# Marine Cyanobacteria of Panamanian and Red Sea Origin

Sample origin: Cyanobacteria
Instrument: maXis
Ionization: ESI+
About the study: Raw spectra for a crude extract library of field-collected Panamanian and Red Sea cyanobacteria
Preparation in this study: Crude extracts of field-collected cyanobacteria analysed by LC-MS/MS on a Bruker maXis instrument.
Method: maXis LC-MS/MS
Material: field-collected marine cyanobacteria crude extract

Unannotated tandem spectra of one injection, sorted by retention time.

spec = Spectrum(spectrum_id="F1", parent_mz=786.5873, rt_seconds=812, x=[786.585,784.569,677.422,279.086,678.444,505.281,729.529,674.462,730.531,675.463], height=[100,30,30,29,18,17,13,12,10,9])

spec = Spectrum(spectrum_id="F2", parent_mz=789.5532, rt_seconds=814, x=[789.549,786.585,279.086,677.423,787.588,729.528,678.426,235.096,674.457,617.402], height=[100,17,14,14,13,7,7,6,6,5])

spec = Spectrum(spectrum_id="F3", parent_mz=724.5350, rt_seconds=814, x=[724.534,446.233,283.204,721.541,447.240,720.544,722.560,284.203,721.477,122.063], height=[100,39,24,18,13,13,12,10,10,9])

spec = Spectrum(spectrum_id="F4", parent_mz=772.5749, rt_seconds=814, x=[772.567,391.282,519.367,392.288,166.095,335.222,173.158,520.356,511.280,770.642], height=[100,72,19,16,13,12,10,10,9,8])

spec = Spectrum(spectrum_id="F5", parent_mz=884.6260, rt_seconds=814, x=[884.623,609.270,881.649,824.600,328.154,374.162,559.271,560.284,713.477,591.266], height=[100,11,9,9,8,8,7,7,7,6])

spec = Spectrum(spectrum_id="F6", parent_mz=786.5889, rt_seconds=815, x=[786.585,279.087,729.527,677.424,617.400,235.096,297.098,678.422,730.531,207.101], height=[100,86,48,42,38,30,28,26,24,22])

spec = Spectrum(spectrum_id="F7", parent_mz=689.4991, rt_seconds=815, x=[689.496,577.374,579.381,465.247,578.372,467.257,466.248,686.544,421.253,687.521], height=[100,18,13,11,8,6,5,4,3,3])

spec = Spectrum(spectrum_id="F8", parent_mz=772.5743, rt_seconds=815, x=[772.568,391.283,335.219,519.368,392.283,336.223,520.370,207.135,138.065,223.091], height=[100,41,39,21,20,12,10,8,8,8])

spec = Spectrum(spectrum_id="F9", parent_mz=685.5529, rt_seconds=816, x=[577.370,390.249,465.241,685.552,391.248,683.553,683.298,425.255,578.375,538.380], height=[100,87,54,49,43,33,28,27,27,26])

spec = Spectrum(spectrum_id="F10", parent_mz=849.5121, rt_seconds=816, x=[847.497,591.257,531.235,592.261,845.598,559.236,849.500,846.626,591.326,593.267], height=[100,53,40,37,23,23,19,19,17,16])

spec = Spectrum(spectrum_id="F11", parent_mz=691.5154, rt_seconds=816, x=[691.511,689.496,579.386,577.372,467.261,580.391,578.374,465.241,581.386,689.582], height=[100,32,24,12,11,8,6,4,4,3])

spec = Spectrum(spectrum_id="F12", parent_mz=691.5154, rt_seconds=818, x=[691.514,689.498,579.386,577.374,467.263,578.376,580.392,465.242,581.393,449.251], height=[100,27,14,7,7,5,4,3,2,2])

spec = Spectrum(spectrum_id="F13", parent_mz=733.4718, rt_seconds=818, x=[733.471,535.272,536.278,391.259,605.457,731.485,537.280,517.284,392.275,390.249], height=[100,64,42,18,15,13,12,10,10,9])

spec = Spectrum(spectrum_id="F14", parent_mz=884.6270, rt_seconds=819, x=[884.624,374.160,824.602,712.472,328.153,356.147,825.604,772.497,346.168,600.354], height=[100,17,11,7,7,5,5,4,4,4])

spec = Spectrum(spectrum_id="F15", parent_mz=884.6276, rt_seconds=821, x=[884.621,824.602,374.160,825.598,302.173,712.476,328.152,772.499,375.163,392.169], height=[100,19,18,9,8,8,7,6,4,4])

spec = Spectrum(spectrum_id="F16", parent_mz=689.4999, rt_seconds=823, x=[689.498,577.372,465.248,579.384,578.374,466.250,353.126,580.383,467.259,335.107], height=[100,36,18,17,12,9,6,5,4,4])

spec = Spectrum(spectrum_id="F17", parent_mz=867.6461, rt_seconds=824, x=[593.277,592.267,533.252,867.646,594.279,519.370,534.255,430.292,595.279,431.300], height=[100,44,27,18,18,13,8,6,4,4])

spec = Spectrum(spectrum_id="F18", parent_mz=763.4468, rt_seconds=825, x=[503.245,763.441,565.243,566.245,140.053,521.255,504.243,505.248,760.605,251.096], height=[100,79,78,56,27,27,23,14,14,13])

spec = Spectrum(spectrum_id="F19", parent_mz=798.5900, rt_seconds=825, x=[798.586,686.458,796.580,795.684,515.246,795.598,795.524,533.249,417.231,556.328], height=[100,18,15,15,12,11,9,9,9,8])

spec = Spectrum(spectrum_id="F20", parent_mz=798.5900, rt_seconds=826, x=[798.585,686.462,687.463,574.329,795.590,462.207,295.078,796.593,251.097,515.248], height=[100,22,16,12,9,8,8,6,6,6])

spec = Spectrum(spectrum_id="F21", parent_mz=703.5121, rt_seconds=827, x=[703.506,591.389,479.262,173.059,701.565,701.524,593.396,279.084,700.627,138.095], height=[100,29,13,11,10,10,9,9,7,6])

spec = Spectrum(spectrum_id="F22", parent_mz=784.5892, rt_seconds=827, x=[279.087,297.098,729.525,233.081,261.073,677.420,251.091,280.093,187.076,215.071], height=[100,48,32,23,19,18,16,15,13,13])

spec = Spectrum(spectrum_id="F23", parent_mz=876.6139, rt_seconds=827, x=[872.577,593.277,594.279,873.584,592.269,595.282,874.587,534.259,533.258,305.102], height=[100,85,80,73,42,37,35,33,31,17])

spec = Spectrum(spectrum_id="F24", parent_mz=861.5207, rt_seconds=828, x=[861.516,605.277,531.242,606.277,559.235,532.244,515.246,560.233,607.281,581.318], height=[100,74,48,26,25,21,14,11,10,9])

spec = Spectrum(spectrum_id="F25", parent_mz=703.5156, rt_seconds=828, x=[703.514,591.387,592.389,479.261,480.269,701.492,367.140,261.184,251.085,349.126], height=[100,22,11,10,4,3,3,2,2,2])

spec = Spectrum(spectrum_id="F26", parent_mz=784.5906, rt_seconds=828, x=[279.086,729.520,297.098,251.091,233.082,261.076,617.397,677.426,280.089,784.580], height=[100,47,37,22,20,19,19,17,17,15])

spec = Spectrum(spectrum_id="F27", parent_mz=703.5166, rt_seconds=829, x=[703.513,591.387,479.263,592.389,461.249,367.135,593.391,480.262,535.326,701.531], height=[100,26,10,9,2,2,2,2,1,1])

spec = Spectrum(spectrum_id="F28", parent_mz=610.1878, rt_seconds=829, x=[355.071,610.189,285.009,299.062,356.071,400.987,357.069,221.087,239.094,149.044], height=[100,76,38,36,34,27,24,22,21,19])

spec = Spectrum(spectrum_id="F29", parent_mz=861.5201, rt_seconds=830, x=[861.517,605.272,531.236,606.274,532.246,859.609,559.234,519.334,859.569,561.248], height=[100,53,21,21,16,15,15,11,9,8])

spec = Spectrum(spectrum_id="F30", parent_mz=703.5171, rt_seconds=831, x=[703.514,591.389,479.263,592.392,480.264,461.251,593.395,367.137,462.250,647.453], height=[100,23,10,8,3,2,1,1,1,1])

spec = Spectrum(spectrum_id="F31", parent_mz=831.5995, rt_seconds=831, x=[831.593,719.476,146.119,591.262,265.187,150.127,607.350,720.466,829.592,151.121], height=[100,25,22,13,11,9,8,7,6,5])

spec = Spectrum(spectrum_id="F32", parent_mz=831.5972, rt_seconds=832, x=[831.594,719.465,146.117,147.124,828.619,828.682,721.467,720.466,157.081,827.661], height=[100,23,12,11,8,8,7,7,7,7])

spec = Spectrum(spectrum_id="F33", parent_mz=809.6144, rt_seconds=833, x=[809.613,704.513,253.072,703.513,181.052,807.559,146.118,128.108,235.063,309.132], height=[100,15,15,12,12,10,8,8,8,8])

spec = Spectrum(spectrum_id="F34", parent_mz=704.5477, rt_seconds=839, x=[704.543,322.168,304.154,350.160,286.144,190.120,701.532,434.292,245.118,462.284], height=[100,43,39,37,31,23,21,20,19,16])

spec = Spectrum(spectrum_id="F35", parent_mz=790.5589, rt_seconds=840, x=[128.107,130.159,129.111,790.570,495.264,664.458,663.452,122.093,552.331,128.133], height=[100,45,16,14,12,12,10,9,9,9])

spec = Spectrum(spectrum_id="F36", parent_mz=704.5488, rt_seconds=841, x=[704.544,322.166,350.161,304.155,286.143,190.123,462.285,245.115,701.534,434.294], height=[100,35,32,27,24,18,18,15,13,12])

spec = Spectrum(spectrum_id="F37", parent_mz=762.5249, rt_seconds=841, x=[663.455,495.267,551.328,664.458,496.269,552.330,607.388,439.209,725.375,762.520], height=[100,75,53,48,29,29,25,21,21,13])

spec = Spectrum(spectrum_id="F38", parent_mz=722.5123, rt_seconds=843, x=[685.438,686.440,663.453,495.266,551.329,664.457,496.270,439.202], height=[100,24,14,7,5,4,3,3])

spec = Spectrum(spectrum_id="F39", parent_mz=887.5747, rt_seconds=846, x=[887.568,609.270,885.589,607.294,591.260,608.284,549.247,610.280,533.250,885.656], height=[100,71,43,39,36,31,30,27,25,23])

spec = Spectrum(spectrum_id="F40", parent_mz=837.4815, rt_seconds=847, x=[837.475,176.142,581.236,175.123,172.110,834.621,833.597,583.260,176.125,285.011], height=[100,14,13,12,12,12,10,10,9,8])

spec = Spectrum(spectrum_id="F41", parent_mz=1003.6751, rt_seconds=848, x=[1003.667,1000.701,1001.710,377.121,337.132,829.552,359.106,837.468,941.704,333.138], height=[100,47,30,13,12,11,10,9,8,8])

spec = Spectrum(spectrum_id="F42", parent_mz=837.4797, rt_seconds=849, x=[837.474,583.255,581.232,835.478,172.111,835.551,582.229,174.126,270.983,583.396], height=[100,11,10,8,5,4,4,4,4,4])

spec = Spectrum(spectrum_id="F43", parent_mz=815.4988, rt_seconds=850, x=[815.493,353.268,230.990,811.460,589.482,351.245,352.255,813.474,249.000,812.783], height=[100,33,22,17,17,15,12,11,10,9])

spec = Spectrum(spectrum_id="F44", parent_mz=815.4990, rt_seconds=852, x=[815.488,353.266,230.990,589.478,351.251,249.005,813.468,313.271,212.983,354.264], height=[100,44,37,34,28,19,19,15,13,13])
